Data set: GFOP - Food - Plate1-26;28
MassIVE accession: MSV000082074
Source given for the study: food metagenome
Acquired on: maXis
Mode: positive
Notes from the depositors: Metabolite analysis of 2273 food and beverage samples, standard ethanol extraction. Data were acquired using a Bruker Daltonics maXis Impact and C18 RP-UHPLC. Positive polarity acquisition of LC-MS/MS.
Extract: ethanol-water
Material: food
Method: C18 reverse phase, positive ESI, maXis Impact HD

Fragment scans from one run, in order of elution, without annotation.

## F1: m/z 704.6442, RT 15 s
Vs, >60%: 203.0530,365.1049
M, 5-25%: 80.9473,96.9218,112.8939,196.8643,198.8633,219.0275,237.0341,254.8228,256.8194,258.8185,270.7995,290.7727,292.7822,294.7820,314.7781,338.9195,340.9189,352.7370,354.8955,356.8903,366.1098,370.7388,372.7365,396.8774,412.8553,430.6989,432.6932,454.8347,456.8370,470.8153,472.8147,527.1589,528.1573,608.5532

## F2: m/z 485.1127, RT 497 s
Vs, >60%: 485.1134
W, <5%: 299.0663

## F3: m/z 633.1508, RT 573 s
Vs, >60%: 633.1492
M, 5-25%: 357.0662
W, <5%: 184.8878,223.0599,224.0716,225.0575,227.0404,267.0015,287.0038,299.0618,300.0644,301.0605,355.0768,356.0725,358.0669,359.0317,361.0312

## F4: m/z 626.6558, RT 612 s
Vs, >60%: 623.0311,624.0321
M, 5-25%: 190.8980,394.9712,476.9988,541.0060,542.0142,559.0195,622.0268
W, <5%: 287.9453,416.9807,455.9828,477.9928,479.9935,540.0091,560.0253,625.0426

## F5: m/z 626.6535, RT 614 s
Vs, >60%: 623.0319,624.0349
M, 5-25%: 190.9016,456.9904,477.9879,478.9962,539.9966,541.0097,542.0139
W, <5%: 184.8927,331.9629,351.9536,394.9749,476.9919,558.0223,559.0119,622.0291,625.0300

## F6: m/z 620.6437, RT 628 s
Vs, >60%: 540.0050
S, 25-60%: 477.9893,558.0175
M, 5-25%: 289.9436,331.9522,351.9578,353.9573,393.9713,413.9778,415.9702,455.9866,475.9945,541.0097
W, <5%: 125.9926,204.9746,247.9310,269.9378,284.8143,287.9479,290.9272,291.9414,309.9534,311.9500,329.9562,333.9480,349.9637,352.9472,371.9691,373.9619,395.9692,414.9630,457.9854,478.9918,494.0058,559.0145,602.0286

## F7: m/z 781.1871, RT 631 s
Vs, >60%: 781.1870
W, <5%: 149.0477,184.0750,223.0630,225.0410,284.8135,285.0064,286.0048,299.0611,301.0601,342.7790,343.0237,355.0661,356.0733,357.0672,360.0250,373.0910

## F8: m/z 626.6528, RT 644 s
Vs, >60%: 623.0322,624.0327
M, 5-25%: 190.9025,393.9772,477.9930,478.9864,540.0090,541.0060,542.0074,559.0206,625.0385
W, <5%: 394.9690,479.9965,622.0256

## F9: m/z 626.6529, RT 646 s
Vs, >60%: 623.0317,624.0340
M, 5-25%: 190.9014,355.0692,456.9924,477.9930,478.9900,541.0065,542.0192,625.0352
W, <5%: 331.9507

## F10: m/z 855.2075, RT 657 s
Vs, >60%: 855.2079
M, 5-25%: 190.9029,300.0608,355.0689,356.0695,357.0662
W, <5%: 149.0420,223.0577,224.0681,267.9964,285.0081,286.0143,298.0736,299.0589,301.0579,342.0215,343.0145,358.0728,359.0313,360.0253,361.0312,371.1038,372.1035,373.1020,374.1006,429.0925,431.0882

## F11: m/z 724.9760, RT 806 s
Vs, >60%: 701.9612
S, 25-60%: 703.9603
M, 5-25%: 582.0136,602.0270,681.9559,683.9480,702.9633,704.9677,711.9546,713.9537,724.9718
W, <5%: 560.9899,622.0273,639.9534,712.9658

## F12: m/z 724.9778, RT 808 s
Vs, >60%: 701.9617
S, 25-60%: 703.9578
M, 5-25%: 582.0136,681.9615,683.9540,702.9642,711.9581
W, <5%: 602.0197,622.0251,663.9584,704.9515,712.9586,713.9644,724.9779
